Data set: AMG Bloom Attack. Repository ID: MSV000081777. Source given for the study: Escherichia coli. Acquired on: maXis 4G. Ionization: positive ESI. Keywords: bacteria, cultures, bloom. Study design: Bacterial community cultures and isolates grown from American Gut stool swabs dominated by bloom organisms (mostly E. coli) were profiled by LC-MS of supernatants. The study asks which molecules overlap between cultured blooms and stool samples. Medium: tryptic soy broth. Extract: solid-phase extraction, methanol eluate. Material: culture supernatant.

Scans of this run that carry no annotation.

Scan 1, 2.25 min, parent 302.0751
#Mass	Abund
84.021	33
84.057	24
86.071	100
87.074	6
98.034	5
98.069	12
101.043	5
102.024	6
110.040	11
112.042	4
115.055	6
116.036	10
119.016	3
120.046	6
127.087	15
129.065	14
130.012	43
130.050	5
136.037	63
141.061	10
147.035	20
169.084	19
183.061	27
184.064	6
187.055	27
197.073	69
197.106	4
215.065	15
227.039	30
228.042	4
233.062	25
234.066	5
244.060	56
245.061	5
261.049	20
300.107	5

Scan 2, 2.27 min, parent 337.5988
#Mass	Abund
84.056	48
86.071	10
91.028	6
101.077	4
104.022	3
110.038	10
115.052	3
116.037	100
117.037	4
119.014	3
120.045	15
129.065	23
130.064	3
136.036	48
137.039	3
147.069	3
155.072	7
172.094	4
181.081	11
182.077	4
183.061	5
183.096	5
197.072	3
200.080	5
219.082	2
233.059	7
244.058	3
244.098	6
245.099	2
247.071	3
261.046	7
271.134	4
281.115	6
282.101	4
299.120	33
300.125	4

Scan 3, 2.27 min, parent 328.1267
#Mass	Abund
84.056	3
86.071	9
104.021	3
129.063	3
169.084	8
183.097	2
185.110	8
197.071	13
213.097	3
229.088	100
230.091	9
231.100	3
244.094	3
328.127	19

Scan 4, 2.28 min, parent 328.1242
#Mass	Abund
86.070	7
104.021	3
169.083	10
183.095	3
185.109	5
197.070	11
211.080	2
213.095	2
229.086	100
230.090	9
231.098	2
244.093	3
328.125	19

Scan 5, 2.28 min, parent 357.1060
#Mass	Abund
84.019	59
84.055	65
86.070	100
101.041	9
102.024	22
104.022	6
110.038	15
115.051	17
116.035	9
120.045	12
129.063	81
130.010	17
130.048	6
130.066	6
147.070	6
148.016	55
174.014	19
181.076	7
183.094	8
195.054	6
197.070	8
198.064	14
210.101	7
211.078	6
213.086	15
226.050	52
227.046	7
227.077	8
228.101	7
244.092	19
247.036	7
261.064	13
261.096	6
325.125	12
339.100	26
342.148	11

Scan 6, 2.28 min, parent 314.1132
#Mass	Abund
83.035	4
84.019	2
84.055	6
86.070	19
98.066	6
104.022	4
110.038	2
112.054	2
112.078	20
120.045	5
122.060	7
129.063	7
136.035	4
139.081	37
140.083	4
141.095	4
155.071	24
167.068	24
168.071	3
169.083	15
183.069	2
188.038	3
195.055	32
196.058	4
197.070	29
200.085	2
201.063	100
202.066	7
213.024	3
227.041	2
229.087	5
272.055	15
284.113	5
314.114	17

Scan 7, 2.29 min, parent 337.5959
#Mass	Abund
84.019	7
84.055	11
86.071	5
110.037	4
115.051	4
116.036	23
120.045	5
129.063	7
130.011	18
136.035	20
143.075	75
144.077	5
147.033	18
156.029	3
166.046	2
171.061	18
178.008	5
202.060	2
227.036	12
233.058	22
234.065	3
244.056	100
244.092	2
245.059	11
257.026	2
261.045	18
262.047	2
268.084	5
299.119	5

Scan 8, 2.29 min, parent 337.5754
#Mass	Abund
84.018	8
101.039	3
115.051	3
116.034	4
130.009	17
136.033	14
143.073	73
144.076	5
147.031	22
171.060	19
178.006	2
227.033	12
233.057	20
234.060	3
244.054	100
245.058	10
261.043	14
268.082	5

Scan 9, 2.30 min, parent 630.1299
#Mass	Abund
84.055	4
120.043	8
129.062	23
130.009	8
139.043	2
147.031	21
186.070	2
222.055	4
227.034	5
240.060	7
241.061	2
244.054	67
245.056	8
258.080	2
304.072	3
309.097	3
337.083	2
359.096	2
369.078	6
387.083	5
391.076	8
392.079	2
484.106	3
630.130	100

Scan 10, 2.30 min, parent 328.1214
#Mass	Abund
84.056	4
86.070	16
98.028	2
104.021	6
116.034	3
120.042	2
122.059	4
129.062	4
139.080	16
147.070	4
167.066	9
169.080	15
175.035	2
183.093	6
185.108	2
195.053	31
196.055	2
197.067	15
203.021	2
211.080	5
215.072	11
229.084	100
230.087	10
231.097	3
244.088	6
284.108	3
328.122	23

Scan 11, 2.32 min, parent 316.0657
#Mass	Abund
84.017	84
84.053	57
86.068	40
101.037	11
102.021	25
104.019	20
110.035	11
112.051	19
112.076	13
115.050	19
116.033	11
120.042	75
121.045	10
129.060	83
130.009	72
139.042	12
141.059	11
147.030	24
155.067	13
169.077	11
180.051	22
183.067	14
197.065	29
200.086	16
201.060	82
222.053	21
227.033	24
229.081	35
240.058	63
241.061	13
244.053	23
262.071	10
272.049	100
273.051	16
309.090	12
314.113	10

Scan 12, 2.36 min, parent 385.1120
#Mass	Abund
86.067	10
127.042	16
155.028	15
169.075	4
171.054	3
215.065	100
216.069	9
268.073	5
272.067	34
273.069	3
339.123	3
385.112	11

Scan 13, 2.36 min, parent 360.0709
#Mass	Abund
86.066	3
104.017	18
181.035	3
201.037	11
217.058	2
229.023	12
229.076	100
230.078	9
360.071	33

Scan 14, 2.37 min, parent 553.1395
#Mass	Abund
86.066	4
120.037	4
130.004	6
136.027	5
147.024	15
169.074	3
183.085	10
211.070	14
227.023	4
244.043	100
245.028	27
246.031	3
283.045	2
310.103	7
343.077	7
407.122	2
440.095	4
553.140	72

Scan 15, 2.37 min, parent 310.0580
#Mass	Abund
84.051	16
86.066	2
104.016	81
105.018	4
106.012	3
116.030	5
120.038	17
129.057	9
130.040	12
147.060	18
199.047	3
201.034	2
217.057	17
226.076	9
244.079	100
245.044	11
245.066	12
286.062	9
300.063	3
310.057	2

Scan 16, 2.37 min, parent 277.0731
#Mass	Abund
84.015	38
84.052	11
85.018	3
86.066	58
87.070	5
98.026	5
101.035	3
101.068	3
102.018	5
110.030	3
115.045	7
116.027	7
120.038	7
126.009	4
129.057	4
130.004	45
131.008	3
136.028	9
147.023	19
169.076	20
181.072	4
183.084	32
184.083	4
190.072	8
197.061	11
198.058	4
204.062	3
211.070	100
212.072	9
215.060	3
227.022	37
228.023	3
241.070	2
244.043	57
245.044	10
264.115	3

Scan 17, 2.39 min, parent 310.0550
#Mass	Abund
84.014	2
84.050	18
86.065	5
104.015	77
105.017	2
106.010	4
116.029	3
120.037	17
129.056	13
130.039	9
147.059	14
199.046	3
217.055	16
226.073	9
244.078	100
245.057	13
279.016	2
286.061	7
300.061	2
310.053	3

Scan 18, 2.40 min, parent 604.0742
#Mass	Abund
91.020	2
110.031	2
116.027	9
119.005	2
136.025	29
137.026	3
169.071	28
170.074	3
174.002	2
181.030	2
197.055	14
198.058	2
201.049	2
217.040	2
227.019	19
228.021	3
229.033	5
233.043	13
234.047	2
244.037	2
245.024	5
261.027	17
262.030	3
314.057	2
326.050	9
327.054	1
344.056	2
360.059	12
361.061	2
441.071	11
442.076	2
461.069	5
489.054	39
490.056	11
491.056	1
604.075	100

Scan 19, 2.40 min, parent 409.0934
#Mass	Abund
83.029	17
84.049	3
86.064	12
110.029	2
116.029	2
129.055	3
139.071	76
140.074	6
153.045	6
167.056	47
168.059	4
169.071	4
195.041	100
196.044	8
197.055	7
199.106	5
215.060	34
216.064	3
227.093	2
243.043	3
292.060	2
298.066	10
359.059	2

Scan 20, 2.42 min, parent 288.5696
#Mass	Abund
83.029	3
86.063	26
95.024	3
110.029	100
111.032	6
116.026	81
117.029	3
138.013	4
161.048	4
178.066	25
179.068	3
183.080	3
206.050	3
211.065	2
223.071	42
224.074	4
251.055	46
252.057	6

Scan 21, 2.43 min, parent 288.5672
#Mass	Abund
83.028	2
86.063	30
95.023	2
110.028	100
111.031	6
116.025	89
117.029	5
138.013	4
161.046	4
178.065	20
183.078	4
206.049	3
211.062	3
223.069	46
224.071	5
251.053	58
252.056	6

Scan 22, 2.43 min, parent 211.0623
#Mass	Abund
86.063	14
87.066	1
98.021	4
114.047	3
125.024	1
127.036	1
138.074	8
139.080	1
153.006	1
154.014	14
155.015	2
155.094	2
156.093	1
167.091	1
183.078	14
194.044	1
195.017	1
211.062	100

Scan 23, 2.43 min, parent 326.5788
#Mass	Abund
84.011	10
86.063	40
87.065	3
101.031	3
115.042	3
129.999	17
147.019	24
169.068	24
183.078	4
185.093	44
186.095	4
191.073	4
197.052	17
198.051	3
211.061	4
213.077	18
227.015	16
244.034	100
245.037	9
310.092	14
311.090	3

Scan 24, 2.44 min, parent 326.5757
#Mass	Abund
84.011	7
86.062	34
101.031	2
115.041	3
129.998	13
147.018	22
169.066	24
170.070	2
183.076	3
185.092	44
186.096	3
191.071	5
197.051	17
198.047	2
211.060	5
213.075	18
227.013	17
244.033	100
245.036	9
310.090	14
311.091	3

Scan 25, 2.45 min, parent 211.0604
#Mass	Abund
86.061	9
98.021	4
114.044	3
115.048	1
127.035	1
138.072	7
139.076	1
154.012	11
155.018	1
155.092	2
166.057	1
167.091	1
183.076	8
184.078	1
194.041	2
195.018	1
196.021	1
211.061	100

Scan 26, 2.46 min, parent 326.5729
#Mass	Abund
84.010	8
86.061	36
101.030	2
115.040	3
129.997	14
147.016	23
169.065	24
170.067	2
183.075	3
185.090	43
186.092	4
191.069	5
197.048	15
198.050	2
211.058	3
213.073	20
227.011	15
244.030	100
245.032	11
310.086	15

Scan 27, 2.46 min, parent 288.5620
#Mass	Abund
83.026	3
86.061	26
93.007	2
95.021	3
110.026	100
111.028	4
116.023	72
117.025	4
138.010	5
161.043	4
178.062	25
179.064	2
183.075	3
206.046	3
223.065	39
224.067	4
251.049	46
252.051	6

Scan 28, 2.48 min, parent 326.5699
#Mass	Abund
84.010	7
86.060	40
115.039	3
116.023	3
128.053	4
129.995	14
147.015	27
169.063	22
183.071	2
185.088	39
186.091	5
191.068	3
197.047	15
198.045	3
211.057	4
213.040	2
213.071	18
214.074	2
227.008	18
244.028	100
245.030	10
310.085	14

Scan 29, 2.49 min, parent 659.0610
#Mass	Abund
120.030	5
141.043	3
143.057	3
169.025	3
171.040	5
217.042	20
218.044	3
245.010	100
246.013	12
268.053	10
387.076	9
392.016	3
415.059	15
416.061	4
489.028	57
490.030	15
560.036	4
659.061	22

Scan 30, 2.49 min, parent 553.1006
#Mass	Abund
86.060	5
87.018	3
98.018	2
120.029	1
125.018	4
126.000	1
167.010	8
183.073	7
184.030	6
194.994	5
211.055	9
212.014	14
213.014	1
220.050	1
229.058	39
230.016	10
230.061	4
239.037	4
244.027	2
245.009	2
264.024	2
267.022	3
308.031	2
309.015	12
310.019	2
325.050	19
326.034	6
327.039	1
343.053	9
344.056	2
422.058	2
440.065	18
441.066	4
536.081	4
537.081	1
553.101	100

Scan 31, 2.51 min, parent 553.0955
#Mass	Abund
84.043	2
86.059	8
87.017	3
98.018	2
110.023	2
120.027	3
125.017	4
136.016	2
155.015	2
167.008	10
183.070	9
184.028	7
194.993	4
211.053	11
212.012	14
213.014	2
220.050	2
229.056	33
230.014	20
230.057	4
231.019	2
239.036	6
244.024	9
245.009	7
264.023	2
267.020	3
308.029	3
309.012	12
325.047	20
326.036	6
343.052	7
344.049	3
440.061	21
441.065	4
536.074	3
553.096	100

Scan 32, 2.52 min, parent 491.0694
#Mass	Abund
120.027	4
136.015	25
137.019	2
199.020	2
229.054	100
230.057	11
235.041	11
245.020	3
263.022	6
344.029	5

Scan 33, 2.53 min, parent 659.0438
#Mass	Abund
110.022	2
120.027	9
141.040	2
143.053	3
169.021	4
171.035	6
217.036	17
218.039	3
229.051	2
244.019	6
245.004	100
246.006	11
268.045	8
268.987	2
341.029	8
387.065	9
392.005	4
415.047	14
416.051	4
440.053	2
489.014	57
490.018	17
491.020	2
560.021	5
659.042	25

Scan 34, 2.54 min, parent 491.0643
#Mass	Abund
86.058	3
120.027	9
136.014	25
137.018	2
154.005	2
199.019	4
217.035	4
227.000	3
229.052	100
230.056	12
235.038	12
245.018	19
246.023	2
263.021	9
344.028	10
374.003	2

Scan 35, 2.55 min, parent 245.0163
#Mass	Abund
86.056	1
98.015	4
103.008	1
111.975	1
120.025	32
121.029	3
125.014	2
126.022	1
130.005	1
130.989	2
137.008	1
148.004	1
152.996	5
154.003	37
155.006	4
172.033	7
189.053	1
217.034	10
218.036	1
245.016	100

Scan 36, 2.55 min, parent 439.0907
#Mass	Abund
86.057	25
98.015	7
116.017	5
120.025	3
125.997	7
142.057	2
183.065	36
184.068	4
185.076	2
211.048	63
212.050	7
215.042	4
227.035	3
229.050	65
230.052	5
231.061	2
324.082	8
326.058	100
327.061	16
328.067	2
439.090	34

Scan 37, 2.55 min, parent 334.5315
#Mass	Abund
86.057	47
87.015	3
110.020	12
116.018	13
120.027	12
121.028	3
125.015	6
132.042	4
141.041	4
143.050	10
156.031	13
166.009	11
167.005	20
177.022	7
183.028	6
183.064	5
184.022	13
194.984	7
197.013	3
201.031	100
202.036	6
205.005	6
212.005	48
213.003	4
215.043	3
223.055	7
229.013	11
229.049	52
230.053	3
237.026	6
239.027	3
251.036	6
263.021	5
264.012	4
309.001	10
326.024	4

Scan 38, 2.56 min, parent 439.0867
#Mass	Abund
86.056	45
98.014	8
116.016	25
125.996	4
183.064	64
184.066	7
211.046	100
212.048	11
229.048	40
230.050	4
296.096	4
324.077	59
325.081	9
326.056	42
327.060	6
439.087	78

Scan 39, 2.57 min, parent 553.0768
#Mass	Abund
86.056	5
141.036	2
155.045	4
183.027	2
200.046	12
228.028	7
229.048	27
230.051	3
325.035	4
326.055	100
327.058	17
553.074	4

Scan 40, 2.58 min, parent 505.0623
#Mass	Abund
86.055	6
136.011	19
229.046	100
230.048	12
249.042	10
277.023	4
